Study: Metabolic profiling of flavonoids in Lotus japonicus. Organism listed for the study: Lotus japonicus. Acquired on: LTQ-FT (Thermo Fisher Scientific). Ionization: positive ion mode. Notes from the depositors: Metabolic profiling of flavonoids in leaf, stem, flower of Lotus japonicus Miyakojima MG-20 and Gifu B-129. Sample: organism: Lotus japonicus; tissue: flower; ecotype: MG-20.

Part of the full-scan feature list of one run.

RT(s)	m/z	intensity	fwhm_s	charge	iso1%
130	271.1876	2.7e4	3	-	-
131	266.2324	3.7e4	6	-	-
131	1101.6540	1.6e4	24	-	-
132	378.0349	4.9e4	8	1	20
135	810.3914	5.1e4	4	-	-
135	271.1878	2.3e4	5	-	-
138	540.6117	3.2e4	3	-	-
139	376.0380	5.3e4	53	-	-
139	249.2059	3.7e4	20	-	-
142	811.9188	2.1e4	129	-	-
142	266.2324	3.1e4	9	-	-
143	380.0341	5.3e4	3	-	-
144	271.1878	2.4e4	10	-	-
145	377.0421	4.6e4	3	-	-
145	378.0350	4.5e4	9	-	-
147	207.1590	1.1e5	3	-	-
149	266.2324	3.2e4	8	-	-
154	271.1877	2.0e4	5	-	-
155	378.0350	4.6e4	13	-	-
160	610.2729	6.5e4	3	-	-
160	540.9471	3.5e4	5	-	-
163	1123.6388	3.6e4	8	-	-
164	378.0350	4.5e4	19	-	-
165	249.2059	3.7e4	6	-	-
165	266.2324	3.1e4	10	-	-
168	249.2058	3.8e4	4	-	-
169	609.2662	1.1e5	3	-	-
172	266.2324	2.6e4	7	-	-
173	377.0427	4.2e4	3	-	-
178	611.2846	2.1e4	3	-	-
181	811.3964	4.5e4	5	-	-
182	249.2059	3.7e4	5	-	-
183	207.1596	1.1e5	4	-	-
185	271.1878	2.0e4	4	-	-
186	378.0350	4.0e4	20	-	-
188	249.2059	3.0e4	8	-	-
188	266.2325	2.4e4	13	-	-
188	480.9864	1.8e4	3	-	-
189	376.0380	3.9e4	33	-	-
193	266.2324	1.9e4	5	1	25
195	271.1878	1.9e4	12	-	-
196	1123.6395	3.4e4	8	-	-
196	266.2324	2.7e4	4	-	-
198	377.0436	3.0e4	3	-	-
203	378.0350	3.6e4	9	-	-
203	266.2323	2.4e4	4	-	-
209	266.2324	2.1e4	6	-	-
214	551.8528	1.9e4	6	-	-
218	249.2059	3.1e4	39	-	-
218	266.2324	2.2e4	7	-	-
220	480.9802	2.0e4	8	-	-
220	266.2323	1.8e4	3	-	-
222	271.1877	1.8e4	4	-	-
223	561.8394	2.7e4	46	-	-
227	266.2324	2.2e4	8	-	-
228	376.0380	3.9e4	20	-	-
230	1123.6387	2.7e4	5	-	-
232	378.0350	4.0e4	53	-	-
235	610.2666	5.5e4	6	-	-
238	376.0379	3.6e4	10	-	-
238	249.2059	3.1e4	8	-	-
238	266.2325	2.4e4	11	-	-
241	810.3950	5.3e4	3	-	-
243	480.9802	2.7e4	3	-	-
243	376.0379	3.4e4	7	-	-
250	266.2324	2.5e4	9	-	-
251	249.2058	2.7e4	7	-	-
252	811.9188	1.6e4	19	-	-
255	810.3918	5.0e4	3	-	-
258	266.2324	1.8e4	8	-	-
261	623.9304	2.6e4	19	-	-
261	207.1590	9.7e4	3	-	-
263	249.2059	2.6e4	8	-	-
264	1246.8530	1.9e4	19	-	-
264	624.4322	1.9e4	19	-	-
266	249.2059	3.1e4	8	-	-
266	266.2324	2.2e4	8	-	-
267	235.1808	9.2e4	3	-	-
267	207.1605	9.0e4	5	-	-
273	250.2086	2.9e4	5	-	-
273	266.2323	2.1e4	4	-	-
274	376.0380	3.8e4	30	-	-
275	378.0350	3.6e4	22	1	18
275	561.8395	2.3e4	17	-	-
276	1118.6795	2.6e4	3	-	-
279	376.0379	2.8e4	17	-	-
280	377.0423	3.5e4	5	-	-
283	280.9926	1.9e4	4	-	-
284	333.1562	7.6e4	3	-	-
284	299.9630	1.6e4	4	-	-
286	265.0153	1.8e4	4	-	-
287	280.9929	3.5e4	4	-	-
287	299.9634	2.0e4	4	-	-
288	814.9874	3.8e4	22	-	-
288	818.9818	2.2e4	19	-	-
288	812.9908	1.8e4	20	-	-
289	816.9845	4.1e4	20	-	-
290	265.0154	2.3e4	4	-	-
290	315.9411	2.1e4	5	-	-
290	570.8264	2.0e4	36	-	-
